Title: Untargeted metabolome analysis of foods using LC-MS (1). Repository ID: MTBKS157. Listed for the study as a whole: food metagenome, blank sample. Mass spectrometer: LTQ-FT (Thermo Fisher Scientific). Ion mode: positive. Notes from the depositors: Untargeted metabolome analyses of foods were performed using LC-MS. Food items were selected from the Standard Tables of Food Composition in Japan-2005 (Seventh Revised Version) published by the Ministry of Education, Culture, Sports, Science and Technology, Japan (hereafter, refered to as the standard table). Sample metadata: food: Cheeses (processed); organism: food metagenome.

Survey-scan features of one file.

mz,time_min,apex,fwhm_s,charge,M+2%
391.283,5.87,2.6e4,272,-,-
324.206,8.23,2.6e4,320,-,-
286.174,8.23,2.6e4,24,-,-
285.924,8.29,4.3e4,27,-,-
296.511,8.43,1.8e4,39,3,-
290.681,8.56,7.8e4,56,2,-
207.799,8.56,4.8e4,53,3,-
194.123,8.64,6.4e4,53,3,-
253.813,8.64,2.9e4,18,-,-
237.803,8.64,2.5e4,23,-,-
580.355,8.94,9.2e4,32,1,-
376.255,8.94,2.3e4,22,-,-
532.307,9.03,5.8e4,22,1,-
323.679,9.03,2.4e4,32,2,-
266.658,9.10,8.9e4,44,2,-
191.783,9.10,2.8e4,29,-,-
231.139,9.10,2.0e4,48,2,-
202.628,9.10,1.9e4,39,-,-
208.039,9.52,3.8e4,51,-,-
265.015,9.52,1.9e4,30,-,-
296.511,9.60,9.0e4,35,3,-
280.993,9.60,3.2e4,34,-,-
213.018,9.67,4.7e4,46,-,-
444.263,9.67,3.9e4,44,2,-
192.062,9.75,2.8e4,53,-,-
167.013,9.75,2.1e4,56,-,-
366.949,9.89,1.8e4,40,-,-
284.484,9.96,5.1e4,36,3,-
393.545,9.96,4.6e4,31,3,-
228.941,9.96,2.5e4,26,-,-
285.924,10.04,7.3e5,36,2,-
380.895,10.04,6.2e5,40,3,-
286.174,10.04,4.6e5,31,-,-
388.218,10.04,4.3e4,36,3,-
750.203,10.04,3.6e4,49,-,-
1120.596,10.04,3.4e4,27,-,-
589.813,10.11,8.0e4,27,2,-
286.676,10.11,4.1e4,40,-,-
582.826,10.11,4.0e4,18,-,-
275.171,10.11,2.3e4,44,-,-
1127.638,10.11,2.3e4,27,-,-
434.914,10.11,2.1e4,31,-,-
367.201,10.11,1.7e4,18,-,-
662.866,10.19,5.1e4,13,-,-
426.223,10.19,2.7e4,31,-,-
147.113,10.26,1.1e5,30,-,-
673.854,10.26,4.1e4,17,-,-
581.830,10.33,3.3e5,25,2,-
276.155,10.33,4.3e4,39,-,-
309.165,10.33,2.8e4,25,-,-
592.823,10.41,3.5e5,21,2,-
676.866,10.41,3.4e5,21,2,-
687.856,10.41,6.8e4,17,-,-
293.218,10.41,6.2e4,21,-,-
710.861,10.47,2.2e5,22,2,-
527.253,10.47,1.5e5,22,-,-
626.817,10.47,1.2e5,31,2,-
794.903,10.47,1.0e5,22,2,-
721.852,10.47,8.0e4,22,2,-
829.394,10.47,4.8e4,27,-,-
427.152,10.54,1.9e5,22,-,-
663.226,10.54,1.5e5,17,-,-
731.215,10.54,1.4e5,22,-,-
595.239,10.54,1.1e5,17,-,-
359.164,10.54,1.1e5,22,-,-
799.202,10.54,9.8e4,22,-,-
603.816,10.54,9.1e4,31,2,-
744.857,10.54,8.0e4,27,2,-
337.182,10.54,7.0e4,17,-,-
660.810,10.54,6.2e4,31,-,-
191.077,10.54,5.0e4,47,-,-
637.812,10.54,3.6e4,27,-,-
677.020,10.54,3.6e4,48,-,-
345.148,10.54,3.3e4,17,-,-
748.641,10.54,3.3e4,35,-,-
839.165,10.54,3.1e4,26,-,-
613.688,10.54,2.8e4,21,-,-
327.052,10.62,2.8e5,32,-,-
631.114,10.62,2.6e5,27,1,-
699.102,10.62,2.3e5,27,-,-
767.090,10.62,2.3e5,23,-,-
563.127,10.62,2.2e5,27,-,-
835.077,10.62,2.1e5,23,-,-
903.064,10.62,1.8e5,23,-,-
495.140,10.62,1.7e5,27,-,-
259.064,10.62,1.4e5,36,-,-
971.054,10.62,1.4e5,23,-,-
1039.044,10.62,1.1e5,27,-,-
565.009,10.62,9.6e4,23,-,-
649.051,10.62,8.3e4,18,-,-
685.085,10.62,8.1e4,23,-,-
617.098,10.62,7.9e4,23,-,-
717.038,10.62,7.1e4,18,-,-
821.066,10.62,7.1e4,23,3,-
581.065,10.62,7.1e4,18,-,-
549.111,10.62,6.8e4,27,-,-
753.075,10.62,6.5e4,19,3,-
693.980,10.62,6.5e4,23,-,-
779.346,10.62,3.9e4,32,-,-
666.988,10.70,6.6e5,28,1,-
599.002,10.70,5.6e5,32,1,-
531.014,10.70,4.1e5,32,1,-
463.027,10.70,3.3e5,32,1,-
395.039,10.70,2.6e5,32,-,-
700.984,10.70,1.4e5,28,-,-
632.996,10.70,1.4e5,19,-,-
768.969,10.70,1.3e5,23,-,-
720.960,10.70,8.6e4,28,-,-
785.026,10.70,8.3e4,23,-,-
516.998,10.70,6.7e4,23,-,-
548.951,10.70,6.1e4,23,-,-
449.010,10.70,4.9e4,19,-,-
734.976,10.78,6.8e5,28,1,-
802.966,10.78,5.4e5,28,1,-
870.952,10.78,4.8e5,32,-,-
938.941,10.78,4.5e5,32,1,-
1006.930,10.78,3.7e5,28,-,-
1074.917,10.78,3.0e5,23,-,-
1142.899,10.78,1.7e5,28,-,-
836.958,10.78,1.3e5,23,-,-
972.937,10.78,8.6e4,28,-,-
787.411,10.78,8.5e4,23,-,-
652.973,10.78,8.4e4,28,-,-
788.949,10.78,7.7e4,28,-,-
584.984,10.78,7.5e4,28,-,-
740.931,10.78,6.2e4,34,-,-
735.479,10.78,5.5e4,19,-,-
769.475,10.78,4.8e4,19,-,-
539.976,10.78,4.5e4,27,-,-
627.821,10.78,2.6e4,27,-,-
684.929,10.85,3.1e5,23,-,-
752.915,10.85,3.1e5,23,-,-
718.920,10.85,3.0e5,23,-,-
786.903,10.85,2.8e5,27,-,-
650.936,10.85,2.6e5,28,-,-
854.894,10.85,2.6e5,23,-,-
820.904,10.85,2.5e5,23,-,-
922.884,10.85,2.1e5,23,-,-
616.940,10.85,1.9e5,28,-,-
990.876,10.85,1.9e5,18,1,-
1058.866,10.85,1.4e5,28,-,-
582.948,10.85,1.3e5,28,-,-
889.392,10.85,1.0e5,13,-,-
685.429,10.85,8.1e4,23,-,-
856.935,10.85,6.8e4,28,-,-
1176.903,10.85,6.7e4,23,-,-
677.915,10.85,4.9e4,18,-,-
617.441,10.85,4.0e4,18,-,-
520.337,10.85,3.9e4,40,-,-
906.826,10.92,1.3e6,22,-,-
498.901,10.92,1.2e6,26,1,-
974.814,10.92,1.1e6,22,-,-
430.914,10.92,1.1e6,26,1,-
362.926,10.92,1.0e6,26,1,-
1042.803,10.92,9.4e5,22,1,-
736.857,10.92,6.0e5,17,-,-
804.843,10.92,4.8e5,17,-,-
668.870,10.92,4.8e5,17,-,-
1178.781,10.92,4.2e5,22,-,-
888.886,10.92,2.8e5,23,-,-
600.882,10.92,2.6e5,22,-,-
956.879,10.92,2.3e5,23,-,-
1024.866,10.92,1.9e5,22,-,-
737.361,10.92,1.7e5,17,-,-
1092.853,10.92,1.6e5,18,-,-
669.369,10.92,1.0e5,22,-,-
1228.817,10.92,1.0e5,17,-,-
957.377,10.92,8.6e4,23,-,-
778.844,10.92,8.0e4,39,-,-
1059.351,10.92,5.9e4,23,-,-
615.789,10.92,2.8e4,70,-,-
294.939,11.00,9.8e5,34,1,-
226.951,11.00,6.7e5,41,-,-
703.366,11.00,1.4e5,17,-,-
199.991,11.00,9.4e4,45,-,-
158.964,11.00,8.0e4,50,-,-
677.026,11.00,5.9e4,29,-,-
673.222,11.00,5.2e4,35,-,-
271.188,11.00,2.9e4,32,-,-
708.830,11.06,9.9e5,24,-,-
776.817,11.06,7.2e5,24,-,-
844.806,11.06,5.1e5,24,-,-
912.797,11.06,4.3e5,20,-,-
980.775,11.06,2.1e5,20,-,-
640.843,11.13,8.4e5,15,-,-
572.854,11.13,7.7e5,15,-,-
504.867,11.13,6.1e5,15,-,-
278.923,11.13,5.8e5,18,-,-
346.910,11.13,5.2e5,18,-,-
436.880,11.13,3.3e5,15,-,-
414.898,11.13,3.1e5,14,-,-
210.935,11.13,2.3e5,11,-,-
265.087,11.13,6.7e4,23,-,-
661.306,11.13,4.5e4,58,-,-
518.839,11.18,1.3e5,23,-,-
671.801,11.18,4.3e4,58,-,-
560.754,11.24,5.7e4,41,-,-
284.910,11.30,3.5e5,20,-,-
410.856,11.30,3.1e5,20,-,-
546.833,11.30,2.8e5,12,-,-
